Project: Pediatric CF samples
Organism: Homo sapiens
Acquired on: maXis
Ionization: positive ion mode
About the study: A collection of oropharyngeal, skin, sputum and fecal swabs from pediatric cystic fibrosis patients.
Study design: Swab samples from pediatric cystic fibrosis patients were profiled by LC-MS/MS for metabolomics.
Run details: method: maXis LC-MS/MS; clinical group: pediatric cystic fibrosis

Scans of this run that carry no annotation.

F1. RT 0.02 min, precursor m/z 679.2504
Peak m/z: 149.0574 243.0902 337.1025 338.1115 339.1057 365.1328 366.1383 367.1360
Rel. Int.: 26 20 590 61 22 999 176 49

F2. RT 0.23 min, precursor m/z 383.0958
Peak m/z: 105.0297 106.0305 149.0558 150.0584 181.0320 182.0352 189.0337 199.0424 200.0440 201.0402 207.0457 225.0559 226.0606 227.0455 235.0456 253.0590 269.0815 333.2439 334.2367 355.1000 356.1031 383.0996
Rel. Int.: 468 51 999 49 35 23 26 356 36 71 57 122 24 31 30 22 28 49 26 134 48 32

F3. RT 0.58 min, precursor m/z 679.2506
Peak m/z: 163.0737 337.1015 338.1106 339.1138 365.1339 366.1361 367.1417
Rel. Int.: 18 534 88 17 999 258 37

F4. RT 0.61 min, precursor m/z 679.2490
Peak m/z: 337.1032 338.1066 339.1107 365.1337 366.1353 367.1372
Rel. Int.: 464 95 15 999 166 42

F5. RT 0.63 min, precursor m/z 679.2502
Peak m/z: 243.0934 337.1040 338.1065 365.1336 366.1379 367.1420
Rel. Int.: 24 413 72 999 219 29

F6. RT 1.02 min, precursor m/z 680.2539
Peak m/z: 294.9590 337.1021 337.1607 338.1055 339.1126 365.0736 365.1336 366.1380 367.1418 460.7390 478.7678 505.0389 525.9646 582.9301
Rel. Int.: 13 417 13 116 20 12 999 217 19 11 20 10 13 15

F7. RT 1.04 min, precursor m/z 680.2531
Peak m/z: 140.9779 243.1034 337.1035 338.1065 339.1109 365.1341 366.1386 367.1394 368.1460
Rel. Int.: 10 10 541 110 28 999 204 86 10

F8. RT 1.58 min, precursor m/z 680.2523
Peak m/z: 215.0119 243.0744 284.8730 337.1018 337.1687 338.1036 339.1075 365.0832 365.1339 365.2234 366.1354 367.1464 475.1502 494.9933 576.9624
Rel. Int.: 15 15 19 547 14 58 13 16 999 10 218 60 12 17 10

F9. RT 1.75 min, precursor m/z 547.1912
Peak m/z: 203.0977 233.0739 234.0787 281.0442 300.8312 303.8830 316.8397 331.0222 332.9241 337.1034 338.1089 339.1078 339.2236 340.9234 383.0759 390.9783 399.0648 412.9550 436.9559 532.8761
Rel. Int.: 29 222 25 26 26 25 29 33 30 999 235 87 26 43 30 28 49 34 29 39

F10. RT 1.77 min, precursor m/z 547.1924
Peak m/z: 233.0745 234.0791 237.1068 300.9172 302.8664 336.8497 337.1015 337.1617 338.1053 339.1100 365.1179 370.9891 372.0948 373.0704 373.1169 391.0761 403.3713 409.0596 451.9600 486.8003 511.0274 542.9546
Rel. Int.: 320 84 45 47 49 40 999 74 479 111 66 43 43 48 58 56 59 65 39 42 45 56

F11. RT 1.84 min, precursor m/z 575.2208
Peak m/z: 197.0056 261.1086 262.1143 337.1042 338.0997 347.0047 357.0911 365.0926 365.1325 366.1369 400.0761 413.8473 414.1273 430.0732 434.0643 435.0789
Rel. Int.: 76 100 47 458 97 48 41 72 999 137 41 62 66 71 57 47

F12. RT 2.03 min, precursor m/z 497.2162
Peak m/z: 136.0416 261.1960 273.0205 293.0856 325.0181 331.2061 337.1038 337.7852 338.1058 338.1648 352.9760 365.1400 407.0511 439.0334
Rel. Int.: 98 96 68 53 64 105 999 55 240 83 69 58 119 60

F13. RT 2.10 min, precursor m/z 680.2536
Peak m/z: 149.0579 181.0826 184.1015 243.0928 244.0985 337.1020 338.1074 339.1024 365.1346 366.1345 367.1340 501.9379 520.8126 563.7141
Rel. Int.: 10 12 10 14 10 423 69 19 999 158 27 12 11 10

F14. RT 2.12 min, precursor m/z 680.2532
Peak m/z: 233.0769 243.0996 288.2615 336.9962 337.1026 338.1062 339.1133 357.9033 365.1333 365.6686 366.1375 366.1861 367.1399 368.1336 387.0658 388.0851 415.0420 540.8378 636.3464
Rel. Int.: 15 19 12 13 494 160 37 11 999 15 195 10 42 13 11 11 12 16 14

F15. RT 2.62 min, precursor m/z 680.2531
Peak m/z: 337.1016 338.1065 339.1061 365.1342 366.1372 367.1394
Rel. Int.: 411 61 11 999 141 29

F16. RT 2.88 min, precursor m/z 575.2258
Peak m/z: 137.0541 193.0357 214.9167 233.0822 240.9082 243.1018 261.1046 262.1143 263.0923 281.1390 296.0069 337.1018 338.1078 365.0776 365.1337 366.1413 396.8282 413.1165 470.0491 483.1568 499.1839 518.0432
Rel. Int.: 57 61 51 48 58 46 204 66 72 47 53 604 163 60 999 332 53 91 52 55 64 49

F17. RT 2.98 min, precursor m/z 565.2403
Peak m/z: 155.0320 185.0887 192.0500 251.1231 252.1277 253.1375 271.0782 283.0424 287.0809 295.0504 301.0597 302.0267 304.0670 311.1074 313.0761 325.0953 331.0330 337.1023 365.1294 374.0341 417.9449 451.0399
Rel. Int.: 70 63 58 999 152 63 60 57 54 64 60 54 51 50 67 66 77 379 188 53 70 64

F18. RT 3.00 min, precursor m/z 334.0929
Peak m/z: 81.0288 84.9564 105.0288 106.0328 111.0394 134.9946 137.0535 149.0567 150.0593 154.0639 164.1494 187.0844 199.0295 215.0206 225.0123 225.0479 245.0815 256.0609 258.0540 260.8987 264.0826 267.0558
Rel. Int.: 13 20 846 74 20 16 35 999 143 21 16 19 17 18 17 12 14 14 16 14 15 17

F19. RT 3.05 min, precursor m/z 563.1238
Peak m/z: 127.0385 190.9455 210.1509 211.0698 211.1423 219.0105 229.1149 251.0730 251.1229 252.1257 270.0688 270.0942 299.0762 337.1013 337.2142 351.0518 365.1395 399.0714 429.1541 434.0882 469.0588 517.1139
Rel. Int.: 61 55 51 55 56 96 72 66 999 97 64 52 60 463 51 90 211 52 55 60 81 72

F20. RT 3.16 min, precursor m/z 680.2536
Peak m/z: 243.0962 337.0642 337.1029 338.1072 339.1096 365.1339 365.1980 366.1369 367.1404
Rel. Int.: 26 13 599 126 20 999 11 239 34

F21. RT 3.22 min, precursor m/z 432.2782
Peak m/z: 77.0336 89.0555 105.0280 111.0830 133.0813 134.0882 149.0549 151.0737 189.0450 197.0466 208.0312 215.0213 217.0549 223.0941 229.0818 233.0719 235.0897 245.0768 249.1164 250.9317 261.0579 289.1070
Rel. Int.: 86 426 135 93 999 89 114 83 87 90 85 79 93 93 80 183 104 142 81 83 95 96

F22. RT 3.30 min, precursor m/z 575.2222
Peak m/z: 121.0600 142.9386 147.0390 167.0767 168.0718 181.0466 233.0782 261.1041 262.1092 283.1745 319.0358 325.0921 327.1246 337.1016 338.1048 339.1074 365.1325 366.1405 371.0913 435.0891 446.9329 448.8579
Rel. Int.: 44 48 50 45 45 155 70 255 102 46 50 70 43 402 135 48 999 167 44 42 47 48

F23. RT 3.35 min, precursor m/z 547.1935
Peak m/z: 87.0360 140.0432 149.0323 149.0614 158.9846 193.0794 194.0881 201.0378 214.0648 233.0728 285.0958 286.1003 297.1700 313.1274 337.1043 338.0348 338.1066 365.1360 374.0466 376.9963 405.0199 431.0339
Rel. Int.: 26 24 26 26 20 27 21 27 20 102 24 22 25 23 999 26 348 45 25 25 21 32

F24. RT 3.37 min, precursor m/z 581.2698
Peak m/z: 111.0494 129.1011 203.0571 233.0661 239.0855 265.1014 265.1364 266.1391 267.1508 268.1195 271.1205 337.1026 338.1031 343.1534 365.1343 366.1381 371.1118 381.1573 407.6830 423.0954 438.0282 486.3044
Rel. Int.: 93 101 87 90 94 250 227 125 659 107 89 999 265 104 120 218 94 103 95 93 86 120

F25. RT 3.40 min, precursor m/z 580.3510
Peak m/z: 107.0695 149.0561 164.9178 167.0669 191.0749 205.0807 259.0802 265.1016 265.1373 266.1462 267.1217 267.1552 270.1052 290.7480 323.1075 337.1014 338.1067 365.1302 372.1205 389.0930 421.0997 455.0003
Rel. Int.: 52 114 50 75 52 59 50 129 196 110 137 505 58 51 51 999 239 72 51 65 48 64

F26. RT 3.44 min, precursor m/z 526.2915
Peak m/z: 96.0879 99.0403 151.0299 151.0703 159.0663 163.0730 181.0447 213.0422 225.1102 231.0558 233.0747 249.0616 250.0673 269.9956 281.1296 337.1087 359.1795 361.0867 384.1273 387.1526 445.0841 526.2914
Rel. Int.: 116 129 142 101 112 146 394 128 103 271 145 427 105 97 142 226 103 122 129 114 94 999

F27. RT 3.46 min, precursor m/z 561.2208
Peak m/z: 133.0826 149.0555 151.0711 181.0450 189.0879 213.0398 231.0514 247.0182 247.0944 249.0627 249.1078 250.0674 251.1578 267.0757 313.1288 337.1005 353.1296 371.0802 387.1309 388.1321 389.1371 405.1382
Rel. Int.: 45 64 39 81 40 289 745 46 34 999 34 83 29 37 42 131 41 42 941 243 72 89

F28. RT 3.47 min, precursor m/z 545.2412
Peak m/z: 149.0566 181.0444 213.0418 214.0442 215.0712 231.0493 231.1403 233.0750 249.0620 250.0601 267.0772 337.1031 338.1041 353.1367 369.1189 371.1557 372.1541 373.1493 374.1469 385.1454 387.1309 388.1359
Rel. Int.: 40 63 148 39 55 139 49 202 564 37 59 999 141 89 56 333 130 146 38 34 309 86

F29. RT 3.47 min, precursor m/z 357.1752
Peak m/z: 105.0297 106.0368 157.0371 161.0645 163.0718 164.0308 179.0536 179.0810 189.0961 197.0651 199.0622 201.0885 215.0437 215.0727 216.0719 217.0768 219.1065 220.1178 227.0818 233.0853 235.0806 339.1664
Rel. Int.: 999 127 95 98 351 94 176 91 99 340 476 106 114 585 96 283 176 125 99 826 379 107

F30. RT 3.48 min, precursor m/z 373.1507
Peak m/z: 105.0298 135.0424 149.0535 151.0289 155.0429 170.0194 179.0355 181.0183 191.0638 195.0311 197.0649 203.0517 213.0435 215.0726 231.0500 233.0462 233.0861 235.0832 236.0921 249.0619 266.1580 282.1187
Rel. Int.: 88 69 163 56 61 52 57 56 50 246 108 50 508 194 999 74 270 74 64 505 55 78

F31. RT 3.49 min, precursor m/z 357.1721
Peak m/z: 83.0413 105.0284 105.0673 157.0665 163.0724 166.0703 167.0706 179.0528 181.0493 197.0488 197.0911 199.0605 213.0018 215.0730 216.0732 217.0720 220.1104 233.0898 235.0881 253.1121 287.0778 355.2776
Rel. Int.: 91 999 177 98 358 102 112 173 114 96 88 273 84 423 84 391 123 370 572 134 109 87

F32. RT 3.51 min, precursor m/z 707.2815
Peak m/z: 164.9125 181.0463 185.0834 243.1015 250.1557 253.1430 267.0534 297.1001 325.0906 337.1003 343.1012 343.2155 365.1354 366.1377 367.1354 399.0801 417.0827 456.0346 499.1953 540.1070 541.0568 558.3223
Rel. Int.: 31 187 78 30 26 23 27 23 34 69 50 26 999 223 26 22 25 36 28 24 27 27

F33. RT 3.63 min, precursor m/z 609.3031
Peak m/z: 133.0845 187.0772 213.1072 249.1258 267.0569 267.1537 268.1580 269.1621 273.0461 293.1339 295.1495 297.1718 337.1030 349.2305 365.1342 365.2088 366.1440 366.1977 375.9540 387.1130 606.2190 609.3073
Rel. Int.: 16 17 14 15 15 999 125 20 15 24 40 19 39 16 138 15 65 22 14 15 26 15

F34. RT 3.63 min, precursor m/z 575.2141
Peak m/z: 153.0512 160.0367 209.1590 210.1524 225.0995 227.1640 259.0826 261.1142 262.1086 263.1226 267.1518 287.0544 301.1354 329.1240 330.1293 337.1028 337.1660 338.1074 354.1030 365.1338 366.1310 400.9690
Rel. Int.: 145 100 96 85 81 95 97 302 132 131 262 319 92 162 92 914 95 116 92 999 248 83

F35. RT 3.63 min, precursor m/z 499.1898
Peak m/z: 97.0210 139.0301 164.0608 168.0708 181.0447 182.0512 182.9939 201.1315 223.0761 227.1473 233.1532 237.9588 256.0950 267.1550 268.1602 275.0793 297.0771 325.0576 337.1044 351.0854 497.1802 499.1935
Rel. Int.: 83 81 77 80 999 153 73 85 136 94 84 116 92 213 94 82 91 85 98 77 115 416

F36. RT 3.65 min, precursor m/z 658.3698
Peak m/z: 111.0751 124.0603 160.0371 189.0438 193.0847 215.0999 223.0961 241.1024 241.1378 267.1129 267.1544 289.1785 337.1021 367.1054 370.1181 399.1172 450.9357 452.1114 499.1780 601.1123 624.7637 658.3704
Rel. Int.: 51 51 52 57 62 54 49 47 48 49 73 72 55 49 79 59 43 47 44 47 52 999

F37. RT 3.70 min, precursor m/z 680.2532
Peak m/z: 243.0981 337.1025 338.1067 339.1063 365.1332 365.2190 366.1366 367.1424
Rel. Int.: 17 442 71 14 999 11 185 34

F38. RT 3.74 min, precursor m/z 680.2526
Peak m/z: 243.0910 337.1028 338.1068 339.1170 365.1339 366.1375 367.1402
Rel. Int.: 11 505 103 13 999 213 24

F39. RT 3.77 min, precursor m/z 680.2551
Peak m/z: 301.0814 337.1015 338.1053 339.1129 365.1341 366.1379 367.1413 367.2070
Rel. Int.: 12 457 85 18 999 230 31 11

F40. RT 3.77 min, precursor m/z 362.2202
Peak m/z: 81.0302 89.0549 105.0292 106.0324 137.0557 137.0875 163.0714 164.0734 167.1032 190.1125 191.1046 201.0458 227.1293 239.1027 245.0654 250.1823 260.0583 261.0594 263.0817 289.1754 319.1075 335.2478
Rel. Int.: 44 33 787 80 64 49 999 173 33 34 64 35 39 34 195 35 40 32 147 40 103 44

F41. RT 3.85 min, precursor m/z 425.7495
Peak m/z: 133.0845 167.0846 171.0592 177.1114 180.9868 182.0872 189.0394 218.1024 221.0798 225.1439 229.0692 239.1519 243.1216 248.0870 255.1176 256.9707 259.0490 262.1266 289.1479 365.1402 403.1993 423.2383
Rel. Int.: 999 311 350 789 335 267 470 275 306 317 340 288 374 286 299 330 296 618 368 317 317 400

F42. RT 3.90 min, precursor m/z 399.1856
Peak m/z: 149.0775 155.0530 167.0939 191.0742 193.0710 194.0728 203.1102 211.0884 212.0833 213.0782 229.0894 230.0906 231.0889 247.0998 248.0998 249.0983 263.0741 270.1181 337.1598 381.1724 383.1678 399.1872
Rel. Int.: 31 31 35 148 131 64 28 715 98 36 999 141 130 747 115 49 30 34 37 109 36 200

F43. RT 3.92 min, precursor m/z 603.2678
Peak m/z: 227.0555 228.0622 245.0670 246.0729 263.0775 264.0827 281.0887 365.1328 415.1622 416.1648 417.1654 433.1735 434.1748
Rel. Int.: 145 12 293 18 727 67 90 14 999 220 47 71 22

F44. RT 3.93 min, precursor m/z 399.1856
Peak m/z: 155.0501 175.0765 185.1024 191.0727 193.0673 194.0689 203.1080 205.1087 211.0887 212.0942 213.0769 229.0898 230.0909 231.0897 232.0882 245.0635 247.1001 248.1028 249.0952 381.1747 382.1749 399.1849
Rel. Int.: 24 33 32 97 156 51 25 40 859 75 68 999 269 148 27 24 814 113 87 120 39 169

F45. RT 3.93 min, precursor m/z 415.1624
Peak m/z: 153.0195 165.0157 171.0289 171.0663 189.0419 190.0455 191.0296 207.0500 209.0445 210.0525 211.0482 227.0569 228.0576 229.0911 233.0784 245.0672 246.0713 247.0747 263.0779 264.0836 265.0989 281.0901
Rel. Int.: 19 18 56 19 129 29 28 80 135 25 27 497 78 17 27 999 43 25 831 47 17 55

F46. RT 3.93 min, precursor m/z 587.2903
Peak m/z: 211.0782 213.0765 229.0885 230.0862 245.0646 247.0984 248.1016 263.0764 277.1071 337.0978 338.1087 365.1344 381.1729 382.1760 383.1768 399.1848 400.1873 401.1834 402.1867 415.1603
Rel. Int.: 15 11 58 13 18 102 34 64 22 20 12 12 151 35 21 999 336 135 28 67

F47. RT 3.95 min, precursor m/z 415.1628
Peak m/z: 107.0482 107.0800 123.0371 147.0385 152.0558 168.0893 183.0347 189.0422 191.0329 207.0517 209.0439 215.0173 215.0590 227.0564 233.0739 245.0660 246.0678 250.0958 252.8987 263.0792 264.0796 281.0861
Rel. Int.: 50 32 32 32 42 32 69 54 69 66 142 63 45 434 42 999 96 36 31 562 131 89

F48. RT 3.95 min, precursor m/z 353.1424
Peak m/z: 105.0285 107.0480 147.0742 158.9903 185.0446 195.0153 204.0442 223.0605 225.0504 228.0534 238.0963 263.0710 267.0901 268.0970 273.1281 291.0839 309.0971 334.0974 334.1728 336.1632 351.1769 351.2078
Rel. Int.: 106 363 131 331 159 217 104 102 169 100 101 137 121 322 100 250 345 112 99 123 999 502

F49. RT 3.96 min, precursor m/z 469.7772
Peak m/z: 87.0351 89.0547 105.0274 107.0404 133.0826 177.1094 192.9776 207.0964 214.0781 221.1348 233.0710 245.0679 250.0729 261.1079 265.1595 268.0830 277.1562 283.1695 307.1313 319.1151 467.2595 468.2529
Rel. Int.: 218 441 220 254 999 852 225 233 265 458 313 223 227 674 225 239 235 384 246 258 313 229

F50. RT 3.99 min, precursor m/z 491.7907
Peak m/z: 89.0554 107.0445 133.0804 177.1097 188.1021 210.1101 221.1384 233.0748 239.1449 281.1309 281.1652 283.0781 283.1496 301.0953 319.1035 327.1992 334.1005 337.1078 379.1132 391.2005 403.1265 419.2180
Rel. Int.: 523 127 999 577 104 95 182 361 264 157 97 135 101 102 127 97 99 110 96 150 95 94

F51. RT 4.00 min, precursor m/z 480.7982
Peak m/z: 107.0445 131.0677 133.0588 133.0827 147.0765 151.0734 157.0600 177.1071 181.0407 187.1082 223.0760 233.0764 239.1433 267.1577 268.1090 268.1575 270.0898 281.1525 283.1725 287.0509 478.1990 479.2482
Rel. Int.: 999 148 177 332 232 133 186 198 122 210 107 204 111 234 106 175 112 173 110 107 157 185

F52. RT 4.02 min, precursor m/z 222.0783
Peak m/z: 81.0298 86.0266 105.0291 106.0357 119.0320 123.0782 147.0457 149.0554 157.0324 163.0203 165.0146 165.0602 166.0552 173.0181 181.0306 188.0498 189.0293 199.0422 200.0436 201.0417 207.0479 208.0628
Rel. Int.: 22 23 492 34 29 46 23 165 21 78 47 23 33 41 150 21 36 999 145 219 62 21

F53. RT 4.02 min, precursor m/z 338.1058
Peak m/z: 105.0293 106.0331 137.0096 149.0567 160.9871 163.0240 178.9983 180.0038 181.0334 197.0081 198.0131 202.0078 207.0475 215.0194 216.0233 219.0134 225.0608 233.0284 267.0518 268.0544 285.0629 286.0653
Rel. Int.: 539 77 71 153 302 106 400 70 129 521 111 52 106 999 203 95 71 60 159 156 239 104

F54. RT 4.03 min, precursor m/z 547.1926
Peak m/z: 153.0513 181.0464 182.0530 185.0788 233.0757 285.0601 325.0874 335.1772 337.1024 338.1064 339.1071
Rel. Int.: 19 80 12 14 145 17 12 11 999 175 36

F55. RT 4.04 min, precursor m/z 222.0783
Peak m/z: 77.0335 102.0177 103.0192 105.0290 106.0355 121.0309 137.0490 147.0472 149.0545 155.0212 163.0192 164.0184 173.0154 181.0312 183.0286 189.0387 190.0360 199.0416 200.0437 201.0417 207.0472 209.0418
Rel. Int.: 62 32 65 563 32 37 27 37 137 19 106 26 33 281 33 38 23 999 247 185 90 38

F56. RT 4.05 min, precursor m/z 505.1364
Peak m/z: 149.0568 160.9872 178.9988 197.0090 198.0119 215.0200 216.0233 233.0305 233.0766 249.0385 267.0511 268.0536 285.0622 286.0646 295.0474 295.1500 296.0510 298.0229 307.0274 313.0577 314.0632 316.0355
Rel. Int.: 46 163 201 206 42 855 94 123 105 300 530 54 999 153 752 140 71 66 74 483 46 42

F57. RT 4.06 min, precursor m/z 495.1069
Peak m/z: 105.0316 107.0452 108.0481 133.0595 151.0452 160.9874 178.9984 181.0469 182.0487 185.0760 197.0101 215.0201 233.0290 249.0416 267.0506 268.0567 282.1322 285.0612 286.0607 287.0622 303.0266 305.0260
Rel. Int.: 91 270 85 280 93 153 257 318 67 147 345 999 95 213 757 227 62 832 124 69 365 100

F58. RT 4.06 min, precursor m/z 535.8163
Peak m/z: 89.0553 124.0752 133.0815 144.0731 149.0561 155.0958 166.0862 175.0964 177.1080 195.1315 221.1362 233.0743 265.1664 283.1681 287.1454 323.1432 324.1479 325.0562 325.1268 325.1636 325.1973 513.2797
Rel. Int.: 263 87 999 97 94 97 172 112 619 88 199 212 99 233 126 255 106 88 360 192 332 84

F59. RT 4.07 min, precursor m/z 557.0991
Peak m/z: 111.0938 133.0804 136.1190 149.0551 160.9813 178.9995 181.0552 233.0711 250.0429 254.1325 267.0492 267.1587 285.0622 286.0634 301.0404 301.1014 347.0093 347.1442 348.0001 349.0995 365.0192 366.0177
Rel. Int.: 49 96 50 129 69 54 59 91 65 66 362 62 320 83 50 69 555 171 102 55 999 160

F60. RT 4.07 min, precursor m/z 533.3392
Peak m/z: 87.0380 89.0543 113.0538 133.0823 134.0833 166.0856 175.0943 177.1081 188.1013 195.1185 233.0748 264.0874 265.1421 283.1702 321.1620 323.1435 323.1780 324.1494 325.1652 325.1956 429.1466 435.2203
Rel. Int.: 142 527 163 999 196 147 151 639 128 181 464 112 120 211 198 364 272 118 141 220 129 121

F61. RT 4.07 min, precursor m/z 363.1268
Peak m/z: 93.0660 105.0300 105.0791 107.0385 135.0741 149.0574 149.0950 163.0726 164.0725 181.0362 191.0303 195.0181 215.0121 227.0427 247.0636 267.0545 282.0767 285.0538 289.0599 301.0200 347.0133 361.1903
Rel. Int.: 124 724 145 148 130 251 124 999 390 134 154 157 174 135 163 349 206 210 131 131 159 149

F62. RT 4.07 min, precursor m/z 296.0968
Peak m/z: 105.0304 114.0845 124.0617 142.0610 147.9772 175.1051 178.9968 180.9957 197.0089 199.0406 211.0688 215.0196 216.0223 218.1089 219.1307 221.1151 223.1278 233.0312 249.1545 265.1266 267.0479 285.0689
Rel. Int.: 97 44 46 45 42 66 92 40 276 108 53 999 90 47 67 42 42 61 46 43 51 86

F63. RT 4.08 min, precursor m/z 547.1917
Peak m/z: 181.0465 233.0754 234.0817 335.1804 337.1024 338.1052 339.1086
Rel. Int.: 13 111 17 18 999 188 29
